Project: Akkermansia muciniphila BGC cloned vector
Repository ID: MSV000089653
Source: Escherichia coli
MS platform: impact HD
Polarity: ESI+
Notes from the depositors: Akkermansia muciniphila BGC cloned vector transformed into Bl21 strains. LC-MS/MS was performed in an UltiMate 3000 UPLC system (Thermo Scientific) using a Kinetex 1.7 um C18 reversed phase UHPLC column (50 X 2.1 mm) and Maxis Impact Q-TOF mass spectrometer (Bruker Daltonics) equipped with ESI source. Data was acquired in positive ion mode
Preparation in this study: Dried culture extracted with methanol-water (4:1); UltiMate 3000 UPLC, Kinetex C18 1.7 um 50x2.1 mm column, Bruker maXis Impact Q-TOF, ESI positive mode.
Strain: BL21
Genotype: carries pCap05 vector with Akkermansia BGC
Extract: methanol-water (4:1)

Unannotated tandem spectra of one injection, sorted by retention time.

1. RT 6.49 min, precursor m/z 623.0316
287.9485 (3)
289.9447 (5)
290.9290 (4)
331.9538 (7)
351.9585 (5)
353.9574 (4)
393.9719 (20)
395.9637 (4)
413.9756 (11)
415.9720 (11)
455.9878 (13)
457.9812 (4)
475.9937 (17)
477.9894 (31)
540.0056 (78)
541.0099 (10)
558.0171 (26)
623.0320 (100)

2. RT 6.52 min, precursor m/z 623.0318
269.9370 (4)
289.9461 (5)
290.9276 (4)
311.9480 (4)
331.9527 (10)
351.9613 (7)
353.9564 (4)
373.9661 (4)
393.9713 (21)
413.9765 (11)
415.9733 (11)
455.9869 (15)
457.9846 (6)
475.9919 (17)
477.9878 (32)
478.9876 (4)
540.0056 (83)
541.0101 (9)
558.0172 (26)
623.0328 (100)

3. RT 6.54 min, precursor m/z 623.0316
269.9392 (4)
287.9479 (5)
289.9452 (5)
291.9387 (4)
331.9555 (8)
333.9521 (4)
351.9603 (7)
353.9570 (4)
393.9692 (16)
413.9758 (10)
415.9734 (11)
455.9888 (15)
457.9819 (4)
475.9955 (16)
477.9898 (33)
540.0063 (77)
541.0092 (8)
558.0170 (25)
623.0310 (100)

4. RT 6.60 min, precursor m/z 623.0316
287.9489 (4)
289.9434 (6)
331.9543 (11)
351.9615 (7)
353.9559 (4)
393.9714 (19)
395.9670 (4)
411.9818 (3)
413.9774 (10)
415.9725 (11)
455.9885 (16)
457.9832 (5)
475.9941 (19)
477.9897 (35)
478.9885 (5)
540.0060 (85)
541.0074 (9)
558.0172 (27)
623.0317 (100)

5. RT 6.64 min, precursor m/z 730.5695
125.1331 (5)
184.0737 (100)
185.0777 (9)
195.0044 (45)
535.4808 (8)
536.4875 (6)
561.4805 (6)
563.5038 (12)
589.5237 (25)
589.5576 (36)
590.5552 (7)
591.5450 (6)

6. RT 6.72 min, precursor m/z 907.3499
195.0042 (8)
549.4905 (3)
743.4893 (3)
765.4610 (8)
766.4683 (3)
907.3495 (100)

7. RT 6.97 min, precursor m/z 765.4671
95.0883 (5)
164.0061 (5)
176.9962 (10)
195.0046 (35)
198.9752 (35)
216.9843 (8)
487.2401 (6)
564.5048 (5)
575.5022 (17)
576.5095 (5)
591.5379 (18)
592.5452 (10)
765.4639 (100)

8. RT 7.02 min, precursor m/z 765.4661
195.0033 (44)
198.9748 (56)
216.9855 (9)
509.2224 (7)
563.4973 (5)
575.5045 (12)
591.5302 (12)
592.5377 (9)
765.4655 (100)

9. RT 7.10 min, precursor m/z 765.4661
135.1135 (4)
195.0027 (35)
198.9746 (40)
216.9864 (7)
487.2441 (5)
575.5036 (14)
576.5042 (4)
591.5381 (17)
592.5491 (5)
765.4663 (100)

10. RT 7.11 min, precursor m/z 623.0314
287.9453 (5)
289.9422 (7)
331.9530 (9)
351.9616 (8)
393.9721 (20)
413.9758 (11)
415.9718 (13)
455.9883 (17)
457.9825 (6)
475.9933 (16)
477.9881 (32)
540.0068 (87)
541.0084 (11)
558.0167 (30)
623.0322 (100)

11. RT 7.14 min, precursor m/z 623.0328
269.9367 (4)
287.9481 (5)
289.9440 (5)
290.9266 (5)
331.9539 (9)
351.9602 (7)
353.9588 (4)
393.9704 (19)
413.9759 (11)
415.9727 (11)
455.9867 (17)
457.9811 (8)
475.9937 (21)
477.9885 (30)
478.9821 (4)
540.0063 (90)
541.0077 (12)
558.0166 (32)
623.0312 (100)

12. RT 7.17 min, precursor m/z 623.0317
289.9427 (4)
290.9281 (4)
329.9586 (4)
331.9542 (9)
351.9601 (7)
353.9559 (4)
393.9716 (18)
413.9756 (10)
415.9732 (12)
455.9872 (17)
457.9833 (5)
475.9953 (19)
477.9895 (32)
540.0053 (84)
541.0081 (9)
558.0157 (26)
623.0318 (100)

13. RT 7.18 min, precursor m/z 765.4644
95.0870 (5)
176.9946 (8)
195.0039 (43)
198.9753 (59)
216.9908 (12)
487.2475 (8)
487.3218 (5)
575.5018 (10)
576.5059 (8)
591.5391 (18)
592.5281 (7)
625.5145 (5)
765.4644 (100)

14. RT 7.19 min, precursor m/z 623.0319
269.9366 (4)
287.9505 (3)
289.9418 (5)
329.9614 (3)
331.9550 (9)
351.9610 (5)
353.9573 (4)
373.9628 (4)
393.9707 (14)
413.9771 (11)
415.9743 (9)
455.9859 (16)
457.9847 (6)
475.9943 (17)
477.9888 (32)
540.0062 (76)
541.0104 (9)
558.0168 (26)
559.0242 (3)
623.0318 (100)

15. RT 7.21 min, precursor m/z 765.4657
195.0039 (33)
198.9757 (39)
216.9826 (9)
311.2626 (5)
487.2421 (4)
509.2262 (7)
575.5013 (15)
576.5056 (6)
591.5389 (4)
592.5416 (6)
597.4896 (4)
747.4493 (4)
765.4654 (100)

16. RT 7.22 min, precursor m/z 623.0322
269.9386 (4)
287.9498 (4)
289.9433 (5)
291.9384 (4)
331.9525 (8)
351.9593 (7)
353.9565 (4)
393.9703 (14)
395.9679 (4)
413.9761 (10)
415.9726 (10)
455.9888 (15)
457.9794 (4)
475.9934 (18)
477.9891 (33)
478.9898 (4)
540.0065 (85)
541.0092 (10)
558.0139 (26)
623.0313 (100)

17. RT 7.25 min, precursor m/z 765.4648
176.9944 (7)
195.0024 (23)
198.9752 (59)
216.9867 (8)
487.2423 (7)
509.2277 (5)
575.5056 (8)
576.5032 (4)
591.4960 (4)
591.5338 (9)
592.5315 (5)
593.5376 (4)
597.4938 (7)
762.5117 (7)
765.4641 (100)

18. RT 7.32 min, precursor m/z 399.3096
340.3554 (11)
399.3069 (100)

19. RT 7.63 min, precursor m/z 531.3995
105.0021 (100)

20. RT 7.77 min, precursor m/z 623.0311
289.9416 (5)
291.9409 (4)
329.9593 (4)
331.9560 (8)
333.9473 (4)
351.9610 (9)
353.9577 (5)
393.9709 (19)
413.9773 (14)
415.9730 (12)
455.9874 (23)
457.9854 (6)
475.9933 (18)
477.9896 (32)
478.9872 (5)
540.0060 (85)
541.0076 (9)
558.0143 (26)
620.4438 (4)
623.0324 (100)

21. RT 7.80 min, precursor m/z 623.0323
125.9927 (4)
289.9437 (7)
329.9598 (5)
331.9547 (6)
351.9569 (4)
393.9711 (13)
413.9753 (9)
415.9707 (11)
455.9860 (14)
457.9807 (6)
475.9933 (20)
477.9906 (32)
540.0060 (82)
541.0078 (8)
558.0181 (22)
559.0200 (6)
623.0319 (100)

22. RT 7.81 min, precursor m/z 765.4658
195.0024 (15)
198.9760 (48)
216.9828 (3)
301.2209 (4)
487.2423 (8)
510.2268 (4)
575.5019 (4)
765.4645 (100)

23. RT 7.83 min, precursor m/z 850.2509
73.0492 (7)
91.0601 (5)
117.0907 (5)
149.0471 (6)
167.0574 (10)
223.0638 (24)
224.0654 (8)
225.0436 (14)
281.0508 (10)
285.0094 (33)
286.0122 (9)
297.0854 (8)
299.0630 (45)
300.0668 (19)
301.0585 (9)
341.0200 (6)
342.0209 (5)
355.0708 (100)
356.0706 (47)
357.0678 (19)
359.0291 (44)
360.0270 (17)
361.0314 (9)
371.1035 (41)
372.1031 (14)
373.0939 (11)
415.0309 (11)
429.0907 (29)
430.0919 (19)
431.0892 (7)
445.1220 (17)
446.1178 (5)
447.1255 (5)
549.4949 (5)
765.4632 (22)
766.4651 (9)

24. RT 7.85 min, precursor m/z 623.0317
125.9926 (7)
274.9340 (4)
287.9528 (5)
289.9461 (5)
331.9548 (9)
351.9611 (6)
391.9765 (4)
393.9682 (13)
395.9661 (4)
413.9770 (11)
415.9722 (11)
455.9886 (17)
457.9873 (8)
475.9917 (21)
477.9903 (30)
478.9813 (5)
540.0057 (92)
541.0074 (11)
558.0157 (24)
559.0198 (4)
620.4468 (6)
623.0311 (100)

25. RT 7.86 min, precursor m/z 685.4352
142.9488 (5)
195.0007 (6)
685.4341 (100)

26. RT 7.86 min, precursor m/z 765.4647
176.9923 (4)
195.0043 (11)
198.9758 (63)
216.9858 (14)
299.1990 (5)
437.1962 (5)
487.2411 (6)
509.2284 (7)
510.2256 (4)
575.5055 (4)
765.4645 (100)

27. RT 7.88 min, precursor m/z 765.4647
195.0032 (10)
198.9757 (68)
216.9849 (10)
299.1929 (4)
487.2419 (6)
489.2744 (5)
509.2229 (6)
575.5121 (3)
763.4623 (4)
765.4638 (100)

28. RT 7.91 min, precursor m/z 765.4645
195.0047 (15)
198.9755 (81)
216.9845 (8)
487.2498 (6)
575.5060 (4)
591.5295 (4)
691.4362 (4)
763.4603 (5)
765.4626 (100)

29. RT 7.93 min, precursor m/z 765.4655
135.1195 (3)
195.0057 (13)
198.9750 (40)
209.9436 (3)
216.9863 (7)
301.2109 (3)
487.2421 (8)
509.2264 (6)
511.2269 (3)
575.4944 (4)
591.5376 (3)
765.4634 (100)

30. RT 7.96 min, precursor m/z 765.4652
175.0365 (4)
195.0023 (13)
198.9744 (57)
216.9855 (4)
301.2113 (7)
487.2526 (4)
509.2210 (4)
511.2343 (4)
765.4659 (100)

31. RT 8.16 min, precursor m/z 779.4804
195.0029 (6)
198.9746 (44)
549.4944 (9)
779.4833 (100)

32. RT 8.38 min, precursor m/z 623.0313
125.9935 (9)
175.0385 (4)
311.2893 (4)
336.9496 (5)
351.9630 (10)
393.9706 (14)
413.9738 (6)
415.9691 (15)
455.9875 (14)
457.9888 (9)
475.9915 (23)
477.9875 (21)
540.0074 (73)
541.0073 (16)
558.0121 (16)
559.0176 (4)
619.4489 (7)
623.0320 (100)

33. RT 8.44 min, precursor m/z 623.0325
269.9357 (5)
329.9595 (5)
331.9581 (9)
351.9666 (7)
391.9677 (5)
393.9658 (5)
395.9682 (8)
411.9806 (6)
413.9725 (14)
415.9732 (15)
455.9918 (18)
475.9947 (11)
477.9867 (21)
478.9860 (5)
493.9945 (6)
540.0070 (83)
541.0156 (7)
558.0133 (29)
619.4313 (7)
620.4377 (10)
621.4252 (8)
623.0334 (100)

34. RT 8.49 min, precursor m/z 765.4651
195.0055 (5)
198.9754 (57)
216.9870 (7)
509.2209 (9)
575.5101 (8)
763.4448 (5)
765.4633 (100)

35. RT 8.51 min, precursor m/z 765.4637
176.9940 (6)
195.0040 (12)
198.9757 (88)
216.9849 (13)
487.2469 (7)
489.2471 (5)
575.5029 (10)
763.4493 (9)
765.4656 (100)

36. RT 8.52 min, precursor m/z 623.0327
287.9492 (9)
289.9496 (10)
291.9386 (7)
331.9560 (12)
351.9601 (9)
353.9585 (9)
393.9688 (11)
413.9725 (10)
415.9753 (19)
455.9898 (18)
457.9878 (9)
477.9909 (42)
540.0058 (100)
541.0110 (18)
558.0141 (34)
559.0091 (8)
620.4387 (15)
621.4179 (11)
623.0336 (87)

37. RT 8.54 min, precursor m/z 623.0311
162.0545 (7)
309.9524 (8)
329.9521 (8)
331.9588 (16)
334.9456 (7)
352.9725 (8)
393.9662 (18)
413.9770 (12)
455.9857 (23)
475.9966 (17)
477.9908 (17)
478.9845 (9)
540.0085 (100)
541.0051 (15)
558.0160 (20)
619.4385 (8)
620.4341 (9)
621.4180 (8)
623.0353 (99)

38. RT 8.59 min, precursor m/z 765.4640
195.0037 (13)
198.9756 (58)
216.9872 (11)
299.1956 (5)
511.2398 (5)
765.4643 (100)

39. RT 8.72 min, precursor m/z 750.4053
198.9753 (4)
437.1962 (2)
693.3562 (2)
709.3794 (100)
710.3846 (54)
711.3815 (61)
712.3854 (15)
713.3770 (3)
747.5206 (2)

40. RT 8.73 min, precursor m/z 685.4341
142.9492 (1)
685.4366 (100)
